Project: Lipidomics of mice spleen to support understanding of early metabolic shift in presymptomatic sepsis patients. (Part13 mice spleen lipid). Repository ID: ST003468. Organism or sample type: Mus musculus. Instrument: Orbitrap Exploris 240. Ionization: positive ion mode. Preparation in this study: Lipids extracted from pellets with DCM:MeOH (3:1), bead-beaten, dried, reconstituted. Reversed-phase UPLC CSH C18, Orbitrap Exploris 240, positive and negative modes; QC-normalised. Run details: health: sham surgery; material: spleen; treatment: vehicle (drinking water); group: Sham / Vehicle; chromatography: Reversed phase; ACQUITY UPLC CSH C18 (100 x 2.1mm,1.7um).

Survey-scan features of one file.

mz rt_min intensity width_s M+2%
1135.254 12.34 1.1e6 11 61
1134.254 12.34 9.1e5 13 -
834.259 12.44 6.8e5 16 74
589.480 12.49 9.8e5 10 -
584.525 12.49 7.9e5 9 8
605.454 12.49 6.8e5 10 -
938.284 12.49 6.4e5 12 -
941.284 12.49 3.6e5 11 -
939.285 12.53 6.0e5 11 -
668.263 12.55 2.0e6 11 47
728.559 12.55 1.6e6 12 18
639.496 12.55 7.4e5 11 -
894.205 12.55 4.6e5 10 -
934.338 12.56 1.4e6 11 65
634.541 12.56 9.8e5 12 13
655.470 12.56 6.1e5 10 -
816.215 12.56 5.8e5 10 -
834.655 12.56 5.0e5 12 -
754.575 12.57 3.2e6 12 13
948.361 12.57 2.9e6 11 72
1101.267 12.57 1.4e6 11 59
1100.266 12.57 1.2e6 13 -
933.324 12.57 1.0e6 11 -
734.607 12.57 3.8e5 10 -
359.028 12.57 3.4e5 12 -
202.078 12.58 2.2e6 12 -
1073.237 12.58 9.3e5 9 50
1072.235 12.58 8.6e5 11 -
815.213 12.58 6.3e5 10 -
919.309 12.58 5.9e5 12 -
203.086 12.58 4.4e5 14 -
906.314 12.58 3.6e5 9 46
833.651 12.59 9.4e5 12 -
914.232 12.59 5.2e5 12 -
892.389 12.60 4.9e5 8 -
355.070 12.61 5.9e5 10 -
299.062 12.61 5.1e5 12 -
1087.250 12.61 3.8e5 10 -
785.653 12.63 1.6e6 13 15
810.598 12.63 8.9e5 22 -
780.590 12.65 9.1e5 15 -
965.302 12.68 1.5e6 9 52
964.301 12.70 1.5e6 10 -
781.594 12.70 5.1e5 13 -
990.187 12.77 3.9e5 10 -
1026.283 12.78 1.7e6 12 -
1006.167 12.78 8.3e5 12 -
1030.282 12.79 5.2e5 12 -
991.184 12.81 5.0e5 11 -
818.279 12.82 1.8e6 11 66
718.295 12.82 4.5e5 13 16
665.508 12.82 4.2e5 16 -
661.558 12.82 3.7e5 16 -
741.195 12.83 1.9e6 11 57
610.541 12.83 1.6e6 11 -
818.565 12.83 6.0e5 13 20
615.496 12.84 1.4e6 11 9
660.555 12.85 8.0e5 16 -
631.470 12.86 8.9e5 12 15
668.263 12.94 3.7e5 11 42
588.533 12.95 4.7e5 11 -
566.551 12.96 9.3e5 12 -
548.540 12.97 4.9e5 12 -
864.648 13.01 1.6e6 17 16
567.554 13.01 3.9e5 12 -
838.633 13.04 1.1e6 15 -
990.192 13.05 1.2e6 6 59
989.187 13.05 8.9e5 6 -
1005.167 13.06 1.7e6 6 88
1026.283 13.07 2.6e6 7 85
969.209 13.07 1.2e6 7 44
967.211 13.07 1.1e6 7 -
877.161 13.07 4.3e5 6 77
1011.251 13.07 4.2e5 6 -
785.653 13.07 4.2e5 8 -
814.633 13.08 4.4e6 14 14
720.553 13.08 3.7e5 5 -
730.575 13.09 8.9e5 8 -
1087.250 13.09 7.9e5 7 55
1049.209 13.09 7.6e5 7 -
908.239 13.10 2.6e6 6 79
1072.234 13.10 1.2e6 6 94
1120.222 13.10 4.3e5 5 -
766.574 13.10 4.3e5 5 -
924.271 13.10 4.0e5 6 -
774.568 13.12 3.4e5 6 -
510.524 13.12 3.3e5 5 -
652.588 13.13 3.3e6 5 -
1190.316 13.13 2.1e6 9 97
1163.291 13.13 6.6e5 3 65
666.604 13.13 5.9e5 4 -
300.145 13.13 5.5e5 152 -
1176.292 13.13 4.5e5 4 97
782.078 13.13 4.2e5 4 -
368.425 13.13 4.1e5 8 -
966.316 13.13 3.8e5 7 82
371.240 13.13 3.5e5 7 -
600.520 13.13 3.4e5 3 -
575.503 13.14 1.7e6 5 -
313.274 13.14 1.6e6 5 -
835.258 13.14 1.2e6 4 -
836.256 13.14 1.0e6 3 -
593.514 13.14 9.6e5 4 -
1255.188 13.14 9.5e5 5 73
1310.250 13.14 9.0e5 4 -
677.467 13.14 7.7e5 5 -
1254.189 13.14 7.6e5 5 -
1001.289 13.14 6.5e5 5 -
1139.255 13.14 5.9e5 6 -
1162.289 13.14 5.2e5 5 -
1118.224 13.14 4.8e5 5 -
952.264 13.14 4.3e5 3 -
798.638 13.14 3.7e5 12 -
745.455 13.14 3.6e5 5 -
683.482 13.14 3.6e5 4 -
651.145 13.15 2.0e6 4 49
999.292 13.15 1.1e6 8 -
802.286 13.15 1.0e6 3 52
681.483 13.15 7.0e5 6 -
1060.256 13.15 6.9e5 6 -
800.272 13.15 5.5e5 2 -
834.615 13.15 5.2e5 2 -
770.565 13.15 5.0e5 3 -
953.266 13.15 4.5e5 3 -
778.576 13.16 1.4e6 8 -
664.457 13.16 8.5e5 6 -
824.652 13.17 3.5e6 7 -
781.576 13.17 1.3e6 2 -
805.591 13.18 2.0e6 7 -
761.223 13.18 1.5e6 5 -
799.962 13.18 1.2e6 7 -
1099.321 13.19 4.4e6 5 -
203.086 13.19 4.0e6 5 -
268.978 13.19 3.9e6 4 -
429.089 13.19 2.1e6 5 -
1098.321 13.19 1.9e6 4 -
225.043 13.19 1.6e6 3 -
1086.323 13.19 1.6e6 4 -
836.614 13.19 1.6e6 4 -
268.581 13.19 1.4e6 5 -
227.450 13.19 1.4e6 3 -
268.332 13.19 1.4e6 4 -
526.432 13.19 1.2e6 6 -
795.583 13.19 1.0e6 7 -
1075.428 13.20 3.8e6 3 -
285.010 13.20 2.8e6 4 -
754.574 13.20 1.8e6 5 -
809.596 13.20 1.8e6 6 -
308.026 13.20 1.8e6 4 -
268.082 13.20 1.7e6 4 -
808.591 13.20 1.6e6 5 -
371.101 13.20 1.6e6 5 -
724.539 13.20 1.6e6 5 -
756.635 13.20 1.5e6 5 -
821.602 13.20 1.5e6 5 -
268.831 13.20 1.2e6 3 -
794.583 13.20 1.1e6 8 -
750.556 13.20 1.1e6 9 -
792.332 13.20 1.0e6 4 -
752.558 13.20 9.4e5 10 -
745.174 13.20 7.6e5 7 -
1037.270 13.21 3.4e6 5 -
840.649 13.21 2.5e6 10 -
768.554 13.21 2.2e6 7 -
735.539 13.21 1.5e6 7 -
389.397 13.21 1.0e6 13 -
1028.283 13.22 4.1e6 4 -
1026.283 13.22 3.4e6 5 -
806.968 13.22 1.5e6 3 -
360.363 13.22 1.5e6 17 -
748.927 13.22 1.4e6 5 -
703.482 13.22 1.3e6 3 -
890.661 13.22 1.2e6 10 -
1010.253 13.22 9.4e5 4 -
796.084 13.22 8.4e5 6 -
619.530 13.24 2.7e6 5 -
339.289 13.24 2.5e6 3 -
850.668 13.24 2.0e6 3 -
337.274 13.24 1.8e6 5 -
592.566 13.24 1.2e6 3 -
827.107 13.24 7.4e5 8 -
300.145 13.24 6.4e5 10 -
601.518 13.25 4.1e6 4 -
1058.254 13.25 3.5e6 7 89
624.237 13.25 3.5e6 4 39
876.303 13.25 2.2e6 4 -
877.305 13.25 2.1e6 3 -
662.572 13.25 2.0e6 3 -
878.304 13.25 1.9e6 3 -
1062.254 13.25 1.5e6 7 -
795.961 13.25 1.4e6 3 -
788.955 13.25 1.2e6 4 -
1016.265 13.25 1.1e6 6 -
825.229 13.25 1.0e6 3 -
692.619 13.25 8.0e5 3 -
839.619 13.25 7.0e5 7 -
919.673 13.25 5.6e5 8 -
618.583 13.26 1.1e6 4 -
776.076 13.26 7.1e5 7 -
766.237 13.26 6.8e5 10 -
751.557 13.26 6.4e5 11 -
743.549 13.26 6.1e5 6 -
992.737 13.26 5.8e5 5 -
834.258 13.27 2.0e6 5 60
766.572 13.27 1.8e6 3 -
1023.745 13.27 1.1e6 4 -
790.460 13.27 9.7e5 5 -
1160.233 13.27 9.2e5 3 -
790.583 13.27 8.8e5 9 -
779.243 13.27 7.6e5 7 -
821.852 13.27 7.1e5 5 -
1105.173 13.27 6.5e5 3 -
1337.868 13.27 5.8e5 3 -
828.734 13.27 5.7e5 8 -
640.564 13.27 5.6e5 3 -
828.859 13.27 5.6e5 5 -
1222.249 13.27 5.4e5 19 -
727.542 13.27 4.9e5 4 -
849.127 13.27 4.6e5 3 -
799.669 13.28 3.9e6 5 -
780.591 13.28 3.1e6 5 -
792.587 13.28 8.5e5 5 -
830.608 13.28 8.4e5 5 -
696.650 13.28 8.3e5 6 -
812.472 13.28 8.2e5 5 -
834.614 13.28 8.1e5 6 -
805.095 13.28 6.6e5 5 -
816.100 13.28 6.5e5 6 -
832.492 13.28 6.3e5 5 -
803.093 13.28 5.9e5 7 -
1050.201 13.28 5.3e5 3 -
915.678 13.28 4.9e5 7 -
803.589 13.29 1.4e6 9 -
785.581 13.29 1.3e6 6 -
798.593 13.29 7.9e5 10 -
863.258 13.29 6.3e5 7 -
854.127 13.29 6.1e5 7 -
780.796 13.29 6.0e5 4 -
787.577 13.29 5.7e5 5 -
746.607 13.29 5.5e5 12 -
797.029 13.29 5.2e5 6 -
794.209 13.29 5.0e5 5 -
1155.108 13.29 4.5e5 3 -
773.654 13.30 3.2e6 5 -
1296.344 13.30 1.4e6 4 -
822.602 13.30 1.3e6 5 -
775.907 13.30 1.1e6 3 -
811.603 13.30 9.3e5 11 -
799.594 13.30 8.9e5 6 -
764.454 13.30 8.7e5 4 -
832.236 13.30 7.6e5 6 -
927.690 13.30 7.3e5 5 -
798.475 13.30 6.5e5 5 -
850.620 13.30 6.5e5 7 -
847.121 13.30 6.0e5 6 -
758.004 13.30 5.9e5 6 -
835.992 13.30 5.6e5 5 -
794.336 13.30 5.6e5 5 -
1154.853 13.30 4.6e5 9 -
796.213 13.30 4.6e5 4 -
852.499 13.30 4.4e5 6 -
804.969 13.30 4.4e5 3 -
850.376 13.30 4.2e5 4 -
848.620 13.30 4.1e5 8 -
813.685 13.31 2.5e6 5 -
776.617 13.31 1.1e6 5 -
1222.326 13.31 1.1e6 4 107
1049.760 13.31 8.5e5 4 -
777.574 13.31 7.8e5 7 -
821.354 13.31 7.4e5 5 -
812.349 13.31 7.2e5 4 -
837.618 13.31 6.9e5 7 -
788.801 13.31 6.1e5 6 -
849.599 13.31 6.0e5 5 -
767.899 13.31 5.8e5 5 -
784.244 13.31 5.1e5 5 -
939.301 13.31 4.6e5 3 -
785.078 13.31 4.6e5 5 -
771.125 13.31 4.6e5 4 -
1118.223 13.31 4.2e5 3 -
868.887 13.31 3.9e5 7 -
808.666 13.32 4.0e6 4 14
830.650 13.32 3.5e6 4 -
772.583 13.32 1.7e6 8 -
844.648 13.32 1.6e6 5 -
821.481 13.32 8.2e5 5 -
900.708 13.32 6.5e5 7 -
1237.261 13.32 5.6e5 20 -
753.559 13.32 5.5e5 5 -
764.674 13.32 5.2e5 3 -
748.439 13.32 5.2e5 7 -
854.378 13.32 5.0e5 7 -
779.458 13.32 4.7e5 4 -
813.042 13.32 4.6e5 6 -
782.244 13.32 3.9e5 4 -
939.097 13.32 3.8e5 4 -
831.696 13.32 3.8e5 3 -
790.468 13.33 8.1e5 3 -
846.623 13.33 7.2e5 12 -
780.684 13.33 6.5e5 6 -
824.609 13.33 6.5e5 7 -
874.673 13.33 6.3e5 4 -
788.576 13.33 6.3e5 10 -
843.623 13.33 6.0e5 11 -
795.258 13.33 5.9e5 7 -
804.929 13.33 5.8e5 6 -
812.100 13.33 5.5e5 5 -
841.493 13.33 5.3e5 5 -
837.741 13.33 5.1e5 5 -
823.107 13.33 4.7e5 9 -
830.485 13.33 4.5e5 5 -
800.143 13.33 4.4e5 5 -
823.355 13.33 4.2e5 5 -
1254.190 13.33 4.2e5 10 -
848.657 13.34 6.9e5 7 -
802.967 13.34 6.3e5 4 -
801.714 13.34 5.9e5 7 -
844.997 13.34 5.3e5 6 -
796.809 13.34 5.1e5 5 -
772.459 13.34 4.7e5 5 -
814.601 13.34 4.4e5 10 -
762.563 13.34 3.9e5 6 -
644.598 13.36 1.0e6 3 -
793.588 13.36 7.8e5 10 80
982.257 13.36 6.3e5 3 -
848.510 13.36 5.8e5 9 -
666.580 13.36 5.8e5 5 -
788.474 13.36 5.2e5 7 -
1312.250 13.36 4.9e5 9 -
779.020 13.36 4.6e5 3 -
1212.896 13.36 4.4e5 3 -
827.611 13.36 4.3e5 5 -
962.517 13.36 4.0e5 3 -
855.629 13.36 3.9e5 3 -
974.126 13.36 3.8e5 4 -
1002.287 13.36 3.8e5 3 -
788.692 13.36 3.8e5 4 -
877.644 13.36 3.7e5 4 -
610.540 13.37 2.1e6 4 -
605.585 13.37 1.3e6 4 -
817.604 13.37 9.6e5 9 -
626.514 13.37 7.0e5 3 -
570.547 13.37 5.0e5 3 -
824.278 13.37 4.8e5 5 -
985.532 13.37 4.7e5 5 -
822.495 13.37 4.2e5 4 -
1198.387 13.37 3.8e5 9 -
892.299 13.38 1.6e6 4 62
964.302 13.38 8.4e5 3 -
938.267 13.38 7.0e5 5 -
936.269 13.38 5.7e5 3 -
985.935 13.38 5.6e5 5 -
1236.260 13.38 5.4e5 15 -
749.556 13.38 4.9e5 4 -
817.482 13.38 4.8e5 5 -
587.549 13.38 4.7e5 5 -
816.155 13.38 4.7e5 5 -
788.639 13.38 4.6e5 3 -
950.285 13.38 4.5e5 6 -
973.924 13.38 4.3e5 7 -
1024.751 13.38 4.0e5 3 -
1183.876 13.38 3.7e5 5 -
565.567 13.39 2.8e6 5 -
638.656 13.39 2.1e6 6 -
1027.180 13.39 1.2e6 5 75
1256.188 13.39 7.1e5 10 -
1227.405 13.39 5.0e5 6 -
777.236 13.39 4.7e5 5 -
624.641 13.39 4.5e5 3 -
1255.189 13.39 4.1e5 12 -
1085.230 13.39 3.4e5 3 -
802.632 13.40 1.7e6 6 -
1132.275 13.40 6.9e5 5 -
610.625 13.40 6.1e5 11 -
1227.657 13.40 5.5e5 3 -
791.586 13.40 4.5e5 7 -
824.449 13.40 3.9e5 6 -
843.964 13.40 3.9e5 7 -
1194.221 13.41 4.3e6 22 106
758.222 13.41 3.9e6 4 52
1086.250 13.41 3.7e6 5 92
1051.154 13.41 2.5e6 5 38
1163.286 13.41 1.9e6 7 -
1065.133 13.41 1.4e6 5 -
833.614 13.41 6.1e5 7 -
1050.762 13.41 5.6e5 3 -
770.606 13.41 5.4e5 4 -
778.577 13.41 4.8e5 4 -
665.460 13.41 4.8e5 13 -
997.142 13.41 4.7e5 7 -
1071.218 13.41 4.6e5 4 -
1011.166 13.41 4.1e5 10 -
985.731 13.41 4.1e5 7 -
512.416 13.41 3.6e5 12 -
682.487 13.41 3.4e5 12 -
804.591 13.42 3.0e6 5 -
799.669 13.42 2.8e6 4 -
802.573 13.42 2.1e6 4 -
1050.154 13.42 2.1e6 6 -
662.572 13.42 2.1e6 5 -
